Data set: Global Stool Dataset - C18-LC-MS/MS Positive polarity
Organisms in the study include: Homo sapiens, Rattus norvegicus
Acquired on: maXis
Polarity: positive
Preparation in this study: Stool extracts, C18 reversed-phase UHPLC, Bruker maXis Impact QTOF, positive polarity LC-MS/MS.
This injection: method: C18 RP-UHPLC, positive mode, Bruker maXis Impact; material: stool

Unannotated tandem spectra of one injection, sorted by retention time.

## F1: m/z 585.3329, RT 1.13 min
strong (>30%): 188.0685 211.1529 354.1718 371.2027 585.3342
medium (5-30%): 110.0690 112.0878 129.1016 157.1073 198.0794 205.0982 213.1597 215.1383 217.1146 228.1808 239.1524 244.1250 255.1121 299.2161 365.2002 372.2052 568.3109

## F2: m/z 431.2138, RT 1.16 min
strong (>30%): 201.1230 203.1019
medium (5-30%): 110.0700 116.0697 138.0541 141.1014 143.1142 144.0629 144.0812 146.0593 147.1143 156.1006 166.0903 173.1290 185.0923 186.0862 188.0706 198.1010 204.1030 212.1042 215.1356 229.1533

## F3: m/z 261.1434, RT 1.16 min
strong (>30%): 110.0703 130.0476 132.0820 142.0502 144.0809 148.0376 159.0911 227.0445 245.0575 245.0903
medium (5-30%): 108.0452 111.0744 120.0822 127.0055 129.1035 130.0635 146.0612 150.0564 166.0492 170.0584 198.1080 217.1042

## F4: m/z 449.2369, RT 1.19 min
strong (>30%): 102.0522 110.0718 120.0836 129.1012 159.0774 161.0916 171.0758 173.0910 178.1301 185.0938 188.0706 197.1277 201.0841 213.0830 223.1534 243.1316 348.1618 429.1625 447.1762
medium (5-30%): 132.1009 217.0803 251.1438

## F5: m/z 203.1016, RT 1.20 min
strong (>30%): 115.0539 118.0651 142.0643 143.0728 144.0809 146.0601
medium (5-30%): 91.0546 117.0579 130.0648 132.0805 159.0909 160.9924 170.0605 188.0703
weak (<5%): 116.0590 119.0701 132.0477 140.0476 141.0562 144.0428 147.0626 155.0608

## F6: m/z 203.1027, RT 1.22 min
strong (>30%): 115.0529 118.0652 132.0805 143.0729 146.0599
medium (5-30%): 91.0563 116.0590 117.0581 119.0687 127.0513 130.0646 142.0653 144.0806 147.0651 159.0900 160.0744 170.0608 178.0504 178.9994 188.0696
weak (<5%): 155.0586 160.9929

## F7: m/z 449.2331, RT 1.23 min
strong (>30%): 110.0723 116.0707 129.1022 130.0518 161.0921 171.0760 197.1296 201.1250 217.0826 223.1549 243.1343 429.1625
medium (5-30%): 102.0591 141.0630 159.0766 178.1332 217.1373 231.0950 242.1926 300.1183 305.1783 429.0929

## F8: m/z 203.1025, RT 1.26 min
strong (>30%): 118.0643 144.0802 146.0603
medium (5-30%): 98.9891 115.0565 117.0561 130.0706 132.0438 132.0805 132.9675 136.0775 138.0672 142.0654 143.0743 145.0917 146.0240 147.0639 159.0902 160.9909 170.0589 179.0004 188.0703

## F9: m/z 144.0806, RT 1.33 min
strong (>30%): 115.0545 117.0602 142.0642 144.0788
medium (5-30%): 58.0570 90.0462 91.0523 96.0585 101.0383 107.0495 112.0191 113.0396 113.9990 116.0589 118.0652 123.0471 126.0507 127.0524 127.0771 128.0502 129.0608 138.0531

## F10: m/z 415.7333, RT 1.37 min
strong (>30%): 110.0711 129.1004 157.0958 185.0895 185.1653 203.1017 226.1175 244.1328 284.1236
medium (5-30%): 130.0490 141.0639 166.0484 167.0844 169.0954 173.1279 209.1393 213.1585 229.1564 230.1508 277.1211 318.0868 363.1840

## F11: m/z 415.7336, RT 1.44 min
strong (>30%): 129.1019 150.0915 157.0985 159.0760 173.0909 185.0915 185.1647 209.0890 226.1161 229.1540 284.1206 412.2194
medium (5-30%): 141.1024 143.1170 169.0964 173.1292 213.1590 243.1333 244.1272 248.1608 256.1297 266.1460

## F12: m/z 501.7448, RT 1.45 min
strong (>30%): 133.0603 187.0708 189.1230 244.0939
medium (5-30%): 102.0563 129.1040 132.1002 136.0739 155.0840 157.1319 159.0764 197.1313 199.1037 201.1208 245.1105 253.1669 256.1305 279.1384 315.1312 328.0870 369.1474 499.2655
